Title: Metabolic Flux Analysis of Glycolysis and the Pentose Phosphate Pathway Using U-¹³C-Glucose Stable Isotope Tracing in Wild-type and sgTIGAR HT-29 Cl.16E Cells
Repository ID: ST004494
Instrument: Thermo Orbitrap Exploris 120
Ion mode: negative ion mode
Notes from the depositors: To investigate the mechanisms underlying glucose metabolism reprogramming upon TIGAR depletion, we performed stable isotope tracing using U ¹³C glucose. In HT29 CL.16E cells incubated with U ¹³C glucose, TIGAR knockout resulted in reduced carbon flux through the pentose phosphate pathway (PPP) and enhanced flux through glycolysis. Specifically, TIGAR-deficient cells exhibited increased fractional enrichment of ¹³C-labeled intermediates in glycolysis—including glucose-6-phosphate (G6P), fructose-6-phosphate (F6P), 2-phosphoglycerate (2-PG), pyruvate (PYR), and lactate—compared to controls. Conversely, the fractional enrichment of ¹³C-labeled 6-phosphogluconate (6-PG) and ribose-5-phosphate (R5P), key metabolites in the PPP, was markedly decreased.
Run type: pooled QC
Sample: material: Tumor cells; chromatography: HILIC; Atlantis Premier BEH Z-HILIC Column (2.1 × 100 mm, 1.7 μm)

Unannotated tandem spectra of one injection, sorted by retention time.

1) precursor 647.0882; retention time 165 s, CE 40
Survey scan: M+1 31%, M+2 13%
453.519(2) / 319.077(4) / 230.049(2) / 203.087(94) / 203.052(2) / 202.079(100) / 201.072(30) / 148.044(5) / 77.038(2)

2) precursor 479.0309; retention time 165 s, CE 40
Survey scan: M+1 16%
233.022(3) / 203.087(83) / 202.977(3) / 202.079(100) / 201.072(29) / 193.824(2) / 168.920(2) / 140.868(2) / 119.136(2) / 61.989(9)

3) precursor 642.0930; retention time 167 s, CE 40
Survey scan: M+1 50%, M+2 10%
225.154(3) / 203.087(87) / 202.079(100) / 201.071(25) / 54.992(3)

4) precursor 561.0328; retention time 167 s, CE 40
426.005(3) / 215.030(2) / 203.087(83) / 202.103(5) / 202.079(100) / 201.072(25) / 147.855(3) / 140.986(3) / 97.992(3) / 61.989(6)

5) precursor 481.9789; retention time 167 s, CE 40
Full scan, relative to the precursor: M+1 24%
432.655(3) / 203.087(86) / 202.103(4) / 202.079(100) / 201.072(29) / 158.926(11) / 61.989(3) / 56.899(3) / 53.030(3)

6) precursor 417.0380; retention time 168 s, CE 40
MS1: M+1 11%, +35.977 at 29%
203.087(79) / 202.079(100) / 201.072(22) / 201.038(3) / 171.027(4) / 140.085(3) / 92.015(3) / 89.025(12) / 53.017(3)

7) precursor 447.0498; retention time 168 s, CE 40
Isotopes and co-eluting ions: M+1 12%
203.087(83) / 202.079(100) / 201.072(29) / 201.038(9) / 89.024(18)

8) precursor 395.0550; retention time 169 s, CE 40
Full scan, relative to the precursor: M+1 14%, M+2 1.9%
223.008(3) / 203.087(81) / 202.079(100) / 201.072(30) / 201.040(19) / 171.015(4) / 129.004(4) / 89.025(40)

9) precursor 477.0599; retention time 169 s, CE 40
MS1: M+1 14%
275.017(2) / 220.810(3) / 203.087(85) / 202.103(4) / 202.079(100) / 201.072(28) / 201.039(17) / 141.943(2) / 89.025(21)

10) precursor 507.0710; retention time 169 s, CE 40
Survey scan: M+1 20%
203.087(75) / 202.079(100) / 201.072(27) / 201.040(14) / 89.024(17)

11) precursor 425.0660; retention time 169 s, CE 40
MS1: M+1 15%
225.917(2) / 203.087(87) / 202.103(3) / 202.079(100) / 201.072(30) / 201.041(19) / 89.024(32)

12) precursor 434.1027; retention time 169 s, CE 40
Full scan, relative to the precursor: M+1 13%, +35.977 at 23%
352.096(5) / 322.089(3) / 240.086(9) / 203.087(86) / 202.103(4) / 202.079(100) / 201.071(25) / 201.038(7) / 138.017(6) / 89.025(4)

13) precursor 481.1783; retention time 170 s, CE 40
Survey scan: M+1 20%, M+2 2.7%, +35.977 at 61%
481.175(8) / 351.117(3) / 240.085(18) / 218.103(5) / 203.087(78) / 202.079(100) / 201.072(24) / 201.038(8) / 138.017(18) / 89.025(4)

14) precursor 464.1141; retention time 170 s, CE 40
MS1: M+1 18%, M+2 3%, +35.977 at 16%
352.097(6) / 240.086(6) / 203.087(85) / 202.978(3) / 202.079(100) / 201.072(23) / 201.037(6) / 200.054(2) / 138.017(8) / 89.025(7)

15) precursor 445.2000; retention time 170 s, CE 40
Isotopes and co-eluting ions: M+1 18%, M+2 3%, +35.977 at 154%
226.090(43) / 218.103(7) / 203.087(84) / 202.079(100) / 201.071(26) / 201.038(6) / 172.080(4) / 146.082(6) / 97.912(3) / 88.040(14)

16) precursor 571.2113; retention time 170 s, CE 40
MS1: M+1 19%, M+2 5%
481.169(5) / 459.197(6) / 330.117(10) / 218.103(9) / 203.087(81) / 202.079(100) / 201.072(24) / 201.039(5) / 89.025(5) / 88.041(8)

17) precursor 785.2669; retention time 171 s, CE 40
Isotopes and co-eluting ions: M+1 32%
303.082(7) / 218.105(4) / 203.087(75) / 202.079(100) / 201.071(28) / 201.039(4) / 152.029(3) / 89.025(4) / 88.041(7) / 61.989(11)

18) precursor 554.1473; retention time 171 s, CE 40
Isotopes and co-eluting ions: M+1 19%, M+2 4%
330.116(6) / 270.912(3) / 203.087(85) / 203.054(3) / 202.079(100) / 201.072(26) / 201.038(12) / 179.926(3) / 89.024(14)

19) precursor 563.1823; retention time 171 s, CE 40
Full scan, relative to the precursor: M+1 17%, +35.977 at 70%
503.157(3) / 481.176(5) / 240.085(6) / 203.087(90) / 202.978(5) / 202.079(100) / 201.071(21) / 201.039(5) / 138.017(4) / 109.977(3)

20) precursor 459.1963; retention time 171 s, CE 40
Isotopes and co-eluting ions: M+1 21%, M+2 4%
378.243(3) / 241.814(3) / 222.193(3) / 203.087(91) / 202.079(100) / 201.072(22) / 201.039(6) / 146.083(3) / 89.025(4) / 52.930(3)

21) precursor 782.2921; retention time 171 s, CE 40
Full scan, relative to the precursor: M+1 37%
435.522(4) / 332.391(3) / 316.912(3) / 203.087(84) / 202.079(100) / 201.071(31) / 201.038(5) / 130.077(3) / 109.911(3) / 74.996(3)

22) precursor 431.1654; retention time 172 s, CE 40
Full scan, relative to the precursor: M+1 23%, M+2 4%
203.087(80) / 202.079(100) / 201.072(19) / 201.037(4) / 190.073(8) / 146.046(3) / 89.025(4)

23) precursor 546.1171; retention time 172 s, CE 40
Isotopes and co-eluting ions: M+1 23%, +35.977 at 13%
352.098(5) / 240.085(5) / 203.087(82) / 203.054(4) / 202.079(100) / 201.072(27) / 201.038(7) / 138.018(8) / 89.024(6) / 61.951(3)

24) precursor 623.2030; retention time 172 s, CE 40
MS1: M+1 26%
497.541(4) / 459.006(3) / 285.710(3) / 203.087(79) / 202.979(4) / 202.079(100) / 201.071(26) / 201.039(6) / 138.016(4)

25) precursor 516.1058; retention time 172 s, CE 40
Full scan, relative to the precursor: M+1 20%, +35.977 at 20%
383.241(4) / 286.158(4) / 240.084(4) / 203.087(92) / 202.079(100) / 201.072(29) / 138.017(4) / 89.025(5)

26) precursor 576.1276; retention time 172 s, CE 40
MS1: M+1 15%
528.392(3) / 231.193(3) / 203.087(89) / 202.079(100) / 201.071(29) / 201.038(5) / 97.116(3) / 89.025(6)

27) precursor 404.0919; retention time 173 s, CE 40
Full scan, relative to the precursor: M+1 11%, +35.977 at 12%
240.086(5) / 229.835(3) / 203.087(80) / 202.977(4) / 202.079(100) / 201.071(26) / 201.039(5) / 138.017(6) / 114.069(3) / 79.880(3)

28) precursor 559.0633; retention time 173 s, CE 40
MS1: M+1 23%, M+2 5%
203.087(89) / 202.079(100) / 201.071(21) / 201.039(11) / 89.025(12)

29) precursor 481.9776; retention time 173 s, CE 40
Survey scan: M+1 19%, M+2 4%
203.087(81) / 202.079(100) / 201.072(30) / 158.925(12) / 91.894(4) / 78.959(7)

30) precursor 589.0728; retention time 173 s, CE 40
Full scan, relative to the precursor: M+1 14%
235.914(3) / 203.087(80) / 202.079(100) / 201.072(30) / 201.039(8) / 89.024(11) / 56.971(3)

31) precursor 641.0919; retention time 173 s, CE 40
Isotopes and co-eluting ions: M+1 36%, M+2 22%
619.328(4) / 523.772(3) / 211.860(3) / 203.087(86) / 202.079(100) / 202.056(7) / 201.072(27) / 94.997(4)

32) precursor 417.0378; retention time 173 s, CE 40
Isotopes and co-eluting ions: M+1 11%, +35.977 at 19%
203.087(76) / 202.079(100) / 201.072(25) / 182.921(3) / 171.028(7) / 89.024(21) / 63.074(4)

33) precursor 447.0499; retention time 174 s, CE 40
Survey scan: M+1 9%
438.394(3) / 203.087(83) / 202.079(100) / 202.057(2) / 201.072(28) / 201.038(12) / 171.014(4) / 89.024(28)

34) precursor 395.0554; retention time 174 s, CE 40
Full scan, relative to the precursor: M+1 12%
203.087(95) / 202.079(100) / 201.071(29) / 201.038(9) / 171.017(3) / 129.004(5) / 113.913(4) / 89.024(22) / 57.014(3)

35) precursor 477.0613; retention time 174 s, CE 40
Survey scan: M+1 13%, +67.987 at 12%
392.006(3) / 203.087(75) / 202.079(100) / 201.072(27) / 201.038(8) / 171.016(4) / 107.940(3) / 89.024(17)

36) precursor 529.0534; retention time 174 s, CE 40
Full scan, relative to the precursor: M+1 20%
374.673(3) / 281.998(4) / 203.087(90) / 202.978(4) / 202.079(100) / 201.071(27) / 201.038(8) / 112.894(3) / 101.122(3) / 89.025(13)

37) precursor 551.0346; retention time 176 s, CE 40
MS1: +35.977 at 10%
203.087(82) / 202.079(100) / 201.072(25) / 150.136(3) / 141.017(7) / 59.014(6)

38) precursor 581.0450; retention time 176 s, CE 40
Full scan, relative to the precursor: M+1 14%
284.051(3) / 203.087(77) / 202.079(100) / 201.071(28) / 171.029(4) / 156.116(3) / 89.089(3) / 89.025(7)

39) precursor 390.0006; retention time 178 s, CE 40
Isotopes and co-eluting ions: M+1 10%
343.232(3) / 301.277(3) / 203.086(86) / 202.079(100) / 202.056(6) / 201.072(29) / 143.991(6) / 61.988(16)

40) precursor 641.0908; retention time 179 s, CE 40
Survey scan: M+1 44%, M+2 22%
203.087(69) / 202.103(4) / 202.079(100) / 201.071(19) / 94.997(3) / 83.888(3) / 63.940(3) / 61.988(4)

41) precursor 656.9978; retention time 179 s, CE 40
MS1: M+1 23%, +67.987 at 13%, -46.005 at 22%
328.983(5) / 246.982(7) / 203.087(89) / 202.079(100) / 202.056(2) / 201.072(26) / 79.079(3) / 61.989(4) / 59.014(3)

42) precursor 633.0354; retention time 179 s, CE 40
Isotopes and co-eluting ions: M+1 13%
624.160(4) / 203.087(90) / 202.079(100) / 201.072(26) / 141.017(10) / 118.910(3) / 116.973(4) / 59.014(9)

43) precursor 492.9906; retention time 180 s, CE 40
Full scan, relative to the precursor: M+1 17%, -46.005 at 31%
246.982(6) / 203.087(82) / 202.079(100) / 202.054(2) / 201.072(26) / 141.018(5) / 97.008(3) / 59.032(4) / 59.014(6) / 54.963(3)

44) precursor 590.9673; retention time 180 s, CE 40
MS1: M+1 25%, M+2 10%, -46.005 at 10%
564.388(4) / 328.984(7) / 265.804(4) / 246.982(5) / 203.087(83) / 202.079(100) / 201.072(27) / 141.017(5) / 75.031(3) / 59.014(6)

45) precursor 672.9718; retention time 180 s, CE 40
514.156(4) / 246.982(7) / 206.067(4) / 203.087(79) / 203.051(4) / 202.079(100) / 201.071(29) / 141.016(7) / 129.877(3) / 81.077(3)

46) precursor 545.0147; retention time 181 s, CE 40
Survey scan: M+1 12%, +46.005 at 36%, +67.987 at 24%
430.517(4) / 378.852(4) / 217.003(10) / 203.087(95) / 203.051(4) / 202.079(100) / 201.071(23) / 201.027(4) / 125.967(3)

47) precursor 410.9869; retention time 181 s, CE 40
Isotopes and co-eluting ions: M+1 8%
246.981(13) / 203.087(83) / 202.079(100) / 201.071(28) / 141.017(9) / 120.832(3) / 99.905(4) / 92.071(3) / 59.014(12)

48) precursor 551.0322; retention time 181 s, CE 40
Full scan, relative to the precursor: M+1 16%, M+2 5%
360.297(4) / 342.858(4) / 304.944(4) / 203.087(98) / 202.079(100) / 201.072(28) / 141.017(15) / 116.973(4) / 83.905(4) / 59.014(13)

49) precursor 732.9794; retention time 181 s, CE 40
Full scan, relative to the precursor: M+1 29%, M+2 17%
563.521(4) / 461.133(4) / 310.002(4) / 203.087(85) / 202.079(100) / 201.072(27) / 201.029(5) / 141.166(3) / 117.005(4) / 61.988(5)

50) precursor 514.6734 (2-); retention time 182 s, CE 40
375.547(4) / 364.433(3) / 203.087(87) / 202.079(100) / 201.071(28) / 137.289(4) / 131.284(3) / 78.959(11) / 77.478(4) / 57.466(4)

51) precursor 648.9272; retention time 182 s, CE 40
304.941(6) / 203.087(81) / 202.079(100) / 202.056(7) / 201.071(34) / 141.017(9) / 59.014(4)

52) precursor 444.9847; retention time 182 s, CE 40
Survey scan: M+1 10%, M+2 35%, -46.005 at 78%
203.087(91) / 202.079(100) / 201.072(31) / 116.973(8) / 59.014(4) / 54.904(3)

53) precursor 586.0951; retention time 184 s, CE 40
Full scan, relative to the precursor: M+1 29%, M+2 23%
258.085(4) / 203.087(79) / 202.079(100) / 201.071(26) / 201.025(4) / 118.038(4) / 116.073(6) / 61.989(8)

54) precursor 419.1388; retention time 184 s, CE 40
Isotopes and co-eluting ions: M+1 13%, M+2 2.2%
281.260(3) / 255.132(16) / 226.906(3) / 203.087(77) / 202.975(4) / 202.079(100) / 201.072(28) / 198.075(7) / 116.072(62) / 54.929(4)

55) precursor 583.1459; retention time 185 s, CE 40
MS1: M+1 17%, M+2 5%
255.131(8) / 233.019(4) / 203.086(84) / 202.103(6) / 202.079(100) / 201.071(30) / 198.075(12) / 130.061(3) / 116.072(26) / 76.990(4)

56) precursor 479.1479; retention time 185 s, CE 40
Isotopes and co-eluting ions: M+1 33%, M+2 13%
315.144(19) / 258.084(10) / 203.087(84) / 202.103(5) / 202.079(100) / 201.071(23) / 116.072(23)

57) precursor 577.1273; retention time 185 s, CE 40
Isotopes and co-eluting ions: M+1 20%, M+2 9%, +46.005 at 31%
394.385(3) / 331.120(8) / 300.066(3) / 274.061(4) / 203.087(79) / 202.079(100) / 201.071(26) / 116.072(10) / 78.924(3) / 54.028(3)

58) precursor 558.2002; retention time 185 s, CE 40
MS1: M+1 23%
473.321(4) / 255.134(10) / 228.793(4) / 203.087(75) / 202.079(100) / 201.072(33) / 198.076(5) / 116.072(27) / 89.933(3)

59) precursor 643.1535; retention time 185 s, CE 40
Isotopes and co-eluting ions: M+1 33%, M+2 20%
381.243(3) / 315.142(4) / 203.087(88) / 202.977(3) / 202.079(100) / 201.072(28) / 156.061(3) / 118.029(3) / 116.072(9) / 61.988(7)

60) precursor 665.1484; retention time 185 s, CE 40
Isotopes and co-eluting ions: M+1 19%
547.282(5) / 456.975(4) / 203.087(82) / 202.979(5) / 202.079(100) / 202.056(8) / 201.072(25) / 201.023(4) / 198.073(5) / 116.072(20)
